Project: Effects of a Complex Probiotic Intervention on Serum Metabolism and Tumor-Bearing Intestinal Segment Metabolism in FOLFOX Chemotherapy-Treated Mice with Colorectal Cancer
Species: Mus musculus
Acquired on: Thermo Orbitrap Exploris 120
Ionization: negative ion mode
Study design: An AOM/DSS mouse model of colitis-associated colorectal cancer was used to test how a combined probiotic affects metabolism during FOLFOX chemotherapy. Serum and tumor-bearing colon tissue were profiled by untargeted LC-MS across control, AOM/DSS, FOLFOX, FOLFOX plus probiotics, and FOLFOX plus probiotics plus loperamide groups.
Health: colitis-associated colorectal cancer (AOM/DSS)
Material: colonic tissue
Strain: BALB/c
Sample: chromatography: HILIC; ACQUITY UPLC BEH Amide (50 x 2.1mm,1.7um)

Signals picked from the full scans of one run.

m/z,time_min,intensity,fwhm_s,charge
151.056,3.75,1.5e6,3,-
620.119,3.75,1.4e6,3,-
688.121,3.75,1.4e6,3,-
134.049,3.75,1.2e6,3,-
191.019,3.75,1.1e6,3,-
361.100,3.75,1.0e6,3,-
107.066,3.75,9.3e5,3,-
562.090,3.75,8.8e5,3,-
467.058,3.75,8.3e5,3,1
399.056,3.75,8.1e5,3,-
315.022,3.75,7.5e5,3,-
626.133,3.75,6.9e5,3,-
135.980,3.75,5.9e5,3,-
305.044,3.75,5.9e5,4,-
367.114,3.75,5.5e5,3,-
642.104,3.75,3.9e5,3,-
636.092,3.75,3.8e5,2,-
152.995,3.75,3.4e5,6,-
147.043,3.75,3.3e5,3,-
299.111,3.75,3.2e5,2,-
227.043,3.75,2.9e5,4,-
293.098,3.75,2.8e5,2,-
151.062,3.75,2.6e5,4,-
578.195,3.75,2.6e5,3,-
215.045,3.75,2.5e5,3,-
572.181,3.75,2.5e5,3,-
336.049,3.75,2.5e5,4,-
536.062,3.75,2.3e5,3,-
404.088,3.75,2.2e5,3,-
273.071,3.75,2.1e5,3,-
809.218,3.75,2.0e5,3,-
226.995,3.75,1.8e5,5,-
181.985,3.75,1.8e5,3,-
230.066,3.75,1.7e5,5,-
312.024,3.75,1.6e5,4,-
327.059,3.75,1.6e5,4,-
209.029,3.75,1.6e5,3,-
549.061,3.75,1.5e5,3,-
241.046,3.75,1.5e5,38,-
313.973,3.75,1.5e5,3,-
166.014,3.75,1.4e5,7,-
405.064,3.76,1.3e6,4,1
299.025,3.76,1.0e6,4,1
136.964,3.76,1.0e6,6,-
327.107,3.76,9.4e5,4,-
488.160,3.76,8.5e5,4,1
558.131,3.76,7.1e5,3,-
411.078,3.76,7.0e5,4,-
574.100,3.76,6.5e5,3,-
285.012,3.76,6.3e5,3,-
552.117,3.76,6.2e5,3,-
580.113,3.76,5.7e5,3,-
494.174,3.76,4.6e5,4,-
264.071,3.76,4.2e5,3,-
243.061,3.76,3.2e5,3,-
421.038,3.76,2.7e5,4,-
811.136,3.76,2.3e5,3,-
245.970,3.76,2.2e5,3,-
519.114,3.76,2.1e5,3,-
568.091,3.76,2.0e5,3,-
320.054,3.76,1.9e5,3,-
474.074,3.76,1.8e5,3,-
427.051,3.76,1.8e5,3,-
590.072,3.76,1.8e5,3,-
564.145,3.76,1.7e5,3,-
251.984,3.76,1.5e5,3,-
817.150,3.76,1.5e5,3,-
560.180,3.76,1.4e5,3,-
168.027,3.77,1.8e6,5,1
343.075,3.77,1.2e6,3,-
304.060,3.77,1.1e6,5,1
337.060,3.77,1.0e6,3,-
404.103,3.77,7.6e5,4,1
160.024,3.77,6.2e5,3,-
228.048,3.77,6.0e5,5,-
365.057,3.77,4.5e5,3,-
359.045,3.77,4.1e5,3,-
234.062,3.77,3.7e5,5,-
353.036,3.77,2.8e5,4,-
596.084,3.77,2.7e5,3,-
305.134,3.77,2.6e5,4,-
349.089,3.77,2.6e5,4,-
512.111,3.77,2.3e5,3,-
476.125,3.77,2.2e5,3,-
288.119,3.77,2.2e5,4,-
534.093,3.77,2.1e5,3,-
528.081,3.77,1.9e5,3,-
316.043,3.77,1.6e5,5,-
506.097,3.77,1.6e5,3,-
602.095,3.77,1.6e5,3,-
503.041,3.77,1.4e5,4,-
319.042,3.77,1.4e5,5,-
490.042,3.77,1.4e5,3,-
367.054,3.77,1.4e5,3,-
228.036,3.77,1.4e5,5,-
237.036,3.78,1.1e6,3,-
250.030,3.78,1.1e6,4,1
256.044,3.78,5.9e5,4,-
266.004,3.78,4.8e5,4,-
236.004,3.78,3.5e5,15,-
332.033,3.78,3.3e5,4,-
272.017,3.78,2.8e5,4,-
381.031,3.78,2.3e5,3,-
253.003,3.78,2.1e5,4,-
487.067,3.78,1.6e5,5,-
375.017,3.78,1.6e5,3,-
259.056,3.78,1.6e5,3,-
247.093,3.79,8.4e5,3,-
217.082,3.79,3.7e5,3,-
317.027,3.79,1.8e5,11,-
338.047,3.79,1.5e5,5,-
301.064,3.80,1.2e6,3,1
307.078,3.80,6.4e5,5,-
388.108,3.80,5.5e5,3,-
369.067,3.80,5.0e5,3,-
323.045,3.80,4.4e5,3,-
345.028,3.80,2.8e5,3,-
329.060,3.80,2.8e5,4,-
389.131,3.80,1.9e5,4,-
380.058,3.80,1.8e5,6,-
351.042,3.80,1.7e5,3,-
339.020,3.80,1.6e5,3,-
391.049,3.80,1.6e5,3,-
317.038,3.80,1.5e5,3,-
361.002,3.80,1.4e5,3,-
88.040,3.82,1.5e6,27,1
217.007,3.82,1.4e6,6,1
203.030,3.82,3.8e5,3,-
325.113,3.82,3.1e5,3,-
270.001,3.82,2.5e5,4,-
403.193,3.82,2.3e5,3,-
236.014,3.83,1.3e6,7,1
382.099,3.83,9.4e5,3,-
214.995,3.83,7.7e5,3,-
288.033,3.83,5.9e5,5,1
275.021,3.83,5.6e5,4,-
355.040,3.83,5.3e5,2,-
235.991,3.83,5.1e5,13,-
71.014,3.83,5.0e5,10,-
309.030,3.83,4.8e5,5,-
154.012,3.83,4.8e5,7,-
428.056,3.83,4.6e5,3,-
318.017,3.83,4.3e5,7,-
331.013,3.83,3.5e5,5,-
289.017,3.83,2.6e5,4,-
238.989,3.83,2.4e5,7,-
333.991,3.83,2.3e5,7,-
214.020,3.83,2.0e5,7,-
303.023,3.83,1.9e5,5,-
325.005,3.83,1.9e5,4,-
358.014,3.83,1.9e5,3,-
279.034,3.83,1.8e5,6,-
450.037,3.83,1.7e5,4,-
346.986,3.83,1.7e5,5,-
442.069,3.83,1.7e5,3,-
217.991,3.84,8.5e5,7,-
251.988,3.84,5.9e5,7,1
300.048,3.84,4.9e5,8,-
300.011,3.84,2.6e5,5,-
267.985,3.84,1.7e5,4,-
72.993,3.84,1.7e5,12,-
349.053,3.85,3.7e5,7,-
305.022,3.85,2.3e5,13,-
400.020,3.85,1.5e5,6,-
318.058,3.86,6.2e5,6,1
322.066,3.86,3.8e5,3,-
373.100,3.86,3.6e5,3,-
301.032,3.86,2.6e5,9,-
303.059,3.86,2.3e5,3,-
395.082,3.86,2.1e5,3,-
317.074,3.86,1.8e5,6,-
160.061,3.86,1.7e5,4,-
241.022,3.86,1.5e5,3,-
217.082,3.87,1.6e6,3,1
300.084,3.87,1.3e6,3,-
226.048,3.87,1.3e6,3,-
223.019,3.87,2.5e5,14,-
404.069,3.87,2.0e5,3,-
181.009,3.87,1.7e5,13,-
286.032,3.87,1.4e5,9,-
346.054,3.88,9.0e5,5,1
328.057,3.88,3.4e5,11,-
264.108,3.88,1.9e5,3,-
386.032,3.88,1.8e5,3,-
146.965,3.89,1.7e6,13,-
219.999,3.89,5.6e5,3,-
143.991,3.89,2.9e5,13,-
353.036,3.89,2.4e5,3,-
534.095,3.91,5.6e5,3,-
240.870,3.91,1.8e5,4,-
306.075,3.92,1.7e6,11,-
308.055,3.92,8.5e5,3,-
243.098,3.92,2.4e5,3,-
435.039,3.92,2.2e5,3,-
317.975,3.92,2.1e5,5,-
255.059,3.92,2.1e5,4,-
232.045,3.92,1.5e5,7,-
274.103,3.93,1.3e6,3,1
203.067,3.93,1.2e6,3,1
226.995,3.93,1.2e6,6,1
